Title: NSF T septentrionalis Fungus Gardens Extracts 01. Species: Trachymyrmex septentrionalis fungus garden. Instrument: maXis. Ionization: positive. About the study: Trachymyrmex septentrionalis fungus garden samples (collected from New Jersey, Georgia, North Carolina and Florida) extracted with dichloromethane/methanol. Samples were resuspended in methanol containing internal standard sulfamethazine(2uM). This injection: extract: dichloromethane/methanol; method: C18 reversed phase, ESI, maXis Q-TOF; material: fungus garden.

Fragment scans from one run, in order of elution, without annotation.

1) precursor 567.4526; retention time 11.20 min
(231.0789, 100);(175.0130, 52);(310.3164, 17);(525.4514, 16);(176.0658, 14);(231.0291, 14);
(564.4761, 12);(197.1566, 10);(550.4957, 9);(527.4034, 9)

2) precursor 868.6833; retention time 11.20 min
(307.2620, 100);(308.2670, 17);(865.1039, 7);(592.2639, 5);(593.2643, 4);(333.2805, 2)

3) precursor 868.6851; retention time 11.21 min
(307.2629, 100);(308.2664, 27);(309.2718, 4);(593.2715, 3);(868.6812, 2)

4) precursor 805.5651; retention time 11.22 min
(803.5876, 100);(467.3908, 39);(522.3202, 34);(683.4119, 33);(579.3676, 32);(577.5135, 26);
(490.2585, 25);(529.2482, 24);(263.2619, 24);(634.4573, 24)

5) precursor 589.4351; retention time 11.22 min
(310.3102, 100);(449.2769, 92);(589.4309, 73);(451.2911, 17);(309.1196, 14);(283.2623, 11);
(336.3280, 11);(450.2816, 11);(310.1217, 10);(310.3733, 9)

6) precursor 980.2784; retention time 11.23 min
(299.0601, 100);(359.0254, 66);(355.0681, 65);(239.0941, 64);(429.0942, 57);(281.0472, 53);
(225.0372, 52);(356.0711, 50);(221.0805, 46);(415.0388, 41)

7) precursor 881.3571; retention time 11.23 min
(353.0974, 100);(617.2230, 43);(534.1406, 30);(879.7549, 30);(301.0031, 26);(879.7200, 25);
(533.1446, 24);(215.0132, 21);(618.2288, 21);(459.1115, 20)

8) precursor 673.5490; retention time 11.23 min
(673.5502, 100);(395.3343, 33);(358.3128, 32);(671.5402, 28);(654.5089, 23);(378.3032, 21);
(221.1504, 17);(275.0885, 16);(327.2308, 16);(411.3568, 16)

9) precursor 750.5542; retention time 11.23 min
(705.4969, 100);(579.3586, 72);(706.5054, 30);(411.3739, 23);(580.3651, 23);(279.2289, 20);
(565.3375, 20);(692.4828, 18);(691.5183, 18);(581.2946, 17)

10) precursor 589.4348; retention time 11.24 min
(310.3095, 100);(449.2802, 96);(589.4355, 68);(311.3070, 22);(587.5100, 19);(217.1644, 15);
(450.2753, 15);(309.1288, 15);(308.2984, 13);(199.1852, 9)

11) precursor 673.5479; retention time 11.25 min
(673.5496, 100);(395.3224, 49);(358.3111, 27);(239.0918, 25);(378.2880, 21);(377.3123, 19);
(671.6028, 19);(559.4694, 18);(655.5446, 18);(657.5380, 17)

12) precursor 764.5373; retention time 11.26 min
(705.4962, 100);(579.3604, 85);(706.5039, 54);(580.3641, 31);(453.2218, 22);(707.5094, 14);
(727.4758, 13);(454.2150, 12);(581.3629, 9);(565.3533, 7)

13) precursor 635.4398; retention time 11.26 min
(635.4423, 100);(243.1386, 22);(578.3657, 15);(509.2886, 12);(260.2598, 12);(633.5559, 11);
(251.2364, 10);(334.3091, 10);(175.0124, 9);(310.3073, 9)

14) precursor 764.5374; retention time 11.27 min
(705.4963, 100);(579.3586, 83);(706.5006, 49);(580.3656, 29);(453.2208, 28);(707.5129, 14);
(727.4805, 14);(603.5294, 9);(454.2195, 7);(327.0828, 6)

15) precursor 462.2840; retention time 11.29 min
(462.2863, 100);(168.0001, 11);(460.3970, 7);(444.2763, 6);(339.3452, 5);(216.0533, 5);
(237.1852, 4);(393.1262, 4);(283.2397, 4);(341.1903, 4)

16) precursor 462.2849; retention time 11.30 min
(462.2837, 100);(167.9935, 20);(460.3881, 8);(346.6582, 6);(224.9545, 5);(304.1368, 5);
(396.4146, 5);(327.9970, 5);(317.3266, 4);(421.1756, 4)

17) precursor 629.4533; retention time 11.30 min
(629.4495, 100);(349.2020, 14);(350.2026, 10);(528.3948, 8);(627.4949, 8);(531.4645, 7);
(287.0013, 7);(223.0573, 7);(356.0769, 6);(225.0473, 6)

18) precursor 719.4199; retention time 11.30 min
(705.5001, 100);(579.3604, 82);(719.4183, 50);(453.2180, 38);(706.4988, 32);(580.3629, 20);
(327.0766, 13);(495.2605, 8);(551.3204, 6);(454.2148, 5)

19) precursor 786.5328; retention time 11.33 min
(607.3941, 100);(551.3272, 89);(495.2636, 60);(552.3304, 45);(608.3882, 34);(663.4496, 31);
(727.4849, 22);(496.2701, 21);(664.4619, 17);(553.3316, 13)

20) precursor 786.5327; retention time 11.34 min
(551.3282, 100);(607.3904, 90);(608.3963, 40);(663.4521, 33);(495.2654, 33);(552.3270, 31);
(664.4543, 21);(496.2683, 14);(727.4822, 12);(609.3968, 8)

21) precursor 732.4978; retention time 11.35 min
(728.4800, 100);(729.4891, 72);(607.3910, 47);(730.4917, 45);(551.3216, 44);(687.4404, 30);
(647.4282, 27);(495.2586, 26);(496.2614, 18);(663.4465, 17)

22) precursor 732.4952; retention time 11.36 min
(729.4885, 100);(728.4869, 80);(647.4254, 31);(607.3930, 31);(687.4432, 29);(688.4457, 26);
(730.5025, 21);(495.2716, 21);(551.3273, 20);(593.3619, 14)

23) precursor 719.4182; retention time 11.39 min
(705.4999, 100);(579.3594, 82);(453.2174, 38);(719.4194, 38);(706.4998, 29);(580.3639, 16);
(551.3286, 9);(327.0790, 9);(607.3895, 8);(495.2740, 4)

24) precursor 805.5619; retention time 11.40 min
(803.6030, 100);(706.4999, 21);(705.4984, 20);(579.3583, 19);(507.3634, 18);(692.4894, 17);
(207.1143, 14);(617.5077, 13);(473.2421, 12);(608.4233, 11)

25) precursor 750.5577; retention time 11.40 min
(705.4993, 100);(579.3581, 98);(706.5087, 41);(580.3649, 25);(453.2125, 21);(283.2621, 12);
(327.0819, 9);(607.3824, 8);(496.2700, 7);(552.3613, 7)

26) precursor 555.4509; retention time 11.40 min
(555.4471, 100);(401.2785, 45);(415.2934, 38);(281.0536, 23);(552.5474, 23);(312.1872, 18);
(175.0101, 16);(355.0683, 15);(225.0536, 15);(402.2804, 14)

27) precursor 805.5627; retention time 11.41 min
(803.6046, 100);(705.5042, 31);(579.3483, 31);(633.2484, 15);(706.5086, 14);(606.4362, 14);
(640.2605, 14);(719.3812, 13);(707.5076, 12);(184.0731, 12)

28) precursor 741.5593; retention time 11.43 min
(741.5607, 100);(603.5327, 23);(739.4929, 21);(474.3677, 15);(221.1412, 11);(547.4784, 10);
(416.2790, 10);(327.2392, 10);(177.1591, 10);(273.2514, 10)

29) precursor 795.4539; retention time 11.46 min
(795.4482, 100);(727.4834, 47);(579.3644, 24);(728.4857, 23);(792.6051, 15);(793.5631, 15);
(706.4954, 14);(580.3646, 12);(792.7460, 12);(457.2525, 12)

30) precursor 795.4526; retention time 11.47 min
(795.4503, 100);(727.4781, 20);(706.5071, 10);(453.2176, 9);(705.5052, 9);(793.5760, 9);
(728.4805, 9);(551.3160, 7);(389.3011, 6);(579.3586, 6)

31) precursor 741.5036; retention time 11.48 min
(741.4933, 100);(603.5405, 12);(599.5110, 10);(738.6183, 10);(739.4623, 8);(199.1133, 7);
(739.5356, 7);(593.3752, 7);(578.5127, 6);(683.4694, 6)

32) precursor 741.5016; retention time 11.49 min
(741.4952, 100);(738.6187, 22);(739.6235, 18);(474.3742, 18);(739.4246, 15);(739.5714, 13);
(739.4688, 12);(545.3575, 11);(583.8915, 11);(706.5045, 10)

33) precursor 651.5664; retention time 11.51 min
(351.2988, 100);(369.3083, 94);(352.2894, 36);(651.5679, 31);(370.3126, 22);(237.2225, 20);
(397.3374, 20);(333.2900, 18);(387.3259, 15);(353.2885, 14)

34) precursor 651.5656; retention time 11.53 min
(351.3007, 100);(369.3065, 99);(352.2849, 66);(397.3365, 34);(651.5708, 33);(387.3180, 30);
(333.2893, 24);(237.2212, 22);(370.3166, 18);(254.2517, 14)

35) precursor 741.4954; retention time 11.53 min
(741.4967, 100);(603.5347, 21);(739.4828, 16);(604.5587, 10);(738.5988, 9);(739.5876, 8);
(738.4990, 8);(415.2393, 8);(194.9970, 8);(619.3946, 8)

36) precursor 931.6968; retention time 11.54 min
(931.7032, 100);(283.2618, 52);(309.2765, 52);(281.2440, 39);(308.2674, 14);(307.2610, 11);
(802.5926, 10);(866.6821, 10);(929.6768, 9);(321.2177, 9)

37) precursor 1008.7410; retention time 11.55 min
(1008.7394, 100);(309.2818, 13);(308.2686, 7);(307.2582, 5);(311.2793, 5);(310.2829, 5);
(1005.6805, 3);(1006.6924, 3);(1004.8060, 3);(1005.2394, 3)

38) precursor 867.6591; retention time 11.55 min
(867.6674, 100);(728.4745, 10);(255.2333, 10);(865.6755, 7);(533.2538, 5);(865.6111, 5);
(865.7328, 5);(706.5029, 5);(310.2901, 5);(309.2753, 5)

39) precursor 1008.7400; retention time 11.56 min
(1008.7389, 100);(307.2639, 16);(309.2776, 16);(308.2686, 15);(310.2932, 10);(1004.7839, 5);
(1005.7684, 4);(311.2852, 4);(407.3020, 3);(1005.1568, 3)

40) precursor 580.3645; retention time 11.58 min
(580.3574, 100);(414.3781, 22);(314.0673, 22);(578.3359, 21);(371.3264, 18);(190.1308, 16);
(274.1557, 13);(369.3478, 13);(546.4559, 11);(206.0456, 11)

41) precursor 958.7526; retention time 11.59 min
(309.2794, 100);(307.2642, 74);(308.2653, 21);(310.2793, 12);(958.7548, 11);(956.7148, 6);
(955.7200, 6);(353.3039, 4);(954.6600, 3);(263.2393, 3)

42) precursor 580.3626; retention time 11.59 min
(580.3633, 100);(189.1266, 62);(310.3120, 54);(414.3875, 52);(578.4676, 30);(578.5209, 25);
(415.3915, 20);(212.1034, 19);(296.2958, 18);(250.2755, 18)

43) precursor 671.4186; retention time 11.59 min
(671.4188, 100);(559.4741, 25);(669.5616, 13);(373.2741, 9);(668.5873, 9);(615.5760, 8);
(300.3036, 8);(560.4684, 8);(469.1595, 7);(387.2037, 7)

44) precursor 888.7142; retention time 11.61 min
(307.2621, 100);(283.2643, 87);(281.2480, 52);(309.2775, 31);(308.2678, 17);(888.7257, 16);
(886.6492, 12);(284.2625, 9);(885.6455, 7);(311.2980, 7)

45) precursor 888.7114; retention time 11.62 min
(283.2630, 100);(307.2620, 82);(284.2660, 20);(309.2778, 16);(281.2466, 10);(308.2653, 8);
(182.1927, 5);(886.6525, 4);(885.6459, 4);(593.2874, 3)

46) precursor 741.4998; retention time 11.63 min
(741.4949, 100);(739.4733, 8);(738.6233, 5);(596.3870, 5);(721.5364, 4);(577.5400, 4);
(681.5473, 4);(686.4369, 4);(739.6328, 4);(474.3929, 4)

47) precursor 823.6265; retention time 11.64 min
(823.6317, 100);(706.4996, 44);(820.5826, 30);(705.4951, 23);(579.3622, 19);(580.3639, 15);
(221.0845, 15);(821.6287, 15);(263.2412, 14);(255.2285, 13)

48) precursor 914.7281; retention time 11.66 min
(309.2779, 100);(307.2634, 92);(308.2660, 21);(310.2820, 19);(311.2900, 7);(914.7281, 7);
(273.2560, 2);(351.2898, 2)

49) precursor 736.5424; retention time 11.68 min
(719.5168, 100);(720.5154, 71);(579.3531, 38);(733.4345, 30);(594.3784, 29);(593.3757, 29);
(453.2119, 20);(474.3752, 19);(721.5167, 17);(734.4341, 16)

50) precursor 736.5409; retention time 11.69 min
(719.5143, 100);(593.3775, 82);(579.3604, 36);(720.5261, 34);(453.2247, 22);(594.3737, 16);
(734.4460, 16);(721.5284, 16);(717.4998, 9);(215.0491, 9)

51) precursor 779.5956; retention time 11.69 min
(779.5929, 100);(593.3768, 56);(720.5068, 30);(719.5079, 23);(453.2240, 15);(741.4846, 15);
(579.3571, 12);(594.3849, 12);(719.6048, 10);(463.2298, 9)

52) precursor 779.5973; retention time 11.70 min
(779.5939, 100);(719.5133, 42);(720.5112, 26);(593.3738, 20);(579.3575, 19);(741.4923, 16);
(580.3521, 12);(233.1835, 11);(777.6404, 11);(693.9865, 10)

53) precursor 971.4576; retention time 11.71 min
(693.1651, 100);(971.4597, 66);(695.1617, 61);(694.1623, 54);(696.1600, 51);(697.1566, 29);
(967.6569, 18);(179.0905, 13);(679.1424, 12);(622.1276, 12)

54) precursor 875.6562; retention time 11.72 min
(875.6581, 100);(310.2832, 7);(309.2762, 6);(307.2639, 4);(873.6624, 2);(308.2642, 2);
(873.6122, 2);(175.1328, 1);(871.7001, 1);(311.3002, 1)

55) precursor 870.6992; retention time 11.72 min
(307.2624, 100);(309.2772, 91);(308.2674, 22);(310.2838, 16);(868.6953, 5);(593.2680, 5);
(533.2551, 3);(353.3070, 3);(289.2504, 3);(290.2540, 3)

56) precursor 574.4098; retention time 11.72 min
(574.4112, 100);(572.5042, 9);(452.4228, 9);(571.4760, 9);(338.3508, 8);(556.4457, 8);
(531.4255, 8);(223.1663, 7);(558.3815, 7);(296.1474, 6)

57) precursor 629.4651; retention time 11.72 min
(629.4620, 100);(489.3064, 70);(627.5986, 28);(349.1494, 24);(627.5552, 21);(490.2975, 17);
(281.0556, 16);(627.4137, 14);(259.2371, 14);(434.2423, 13)

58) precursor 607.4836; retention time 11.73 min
(271.1069, 100);(215.0458, 87);(310.3102, 18);(605.5049, 11);(216.0485, 11);(289.1250, 11);
(268.9820, 10);(326.3350, 9);(604.4548, 9);(273.1224, 8)

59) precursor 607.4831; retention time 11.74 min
(271.1102, 100);(215.0477, 96);(310.3077, 28);(216.0491, 23);(324.3257, 19);(605.5305, 10);
(272.1075, 10);(604.5008, 10);(589.5208, 9);(299.0616, 9)

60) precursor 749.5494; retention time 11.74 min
(749.5515, 100);(527.3632, 47);(401.2208, 20);(580.3559, 19);(706.5001, 18);(747.6270, 17);
(579.3638, 16);(705.4976, 15);(463.3597, 12);(275.0826, 12)
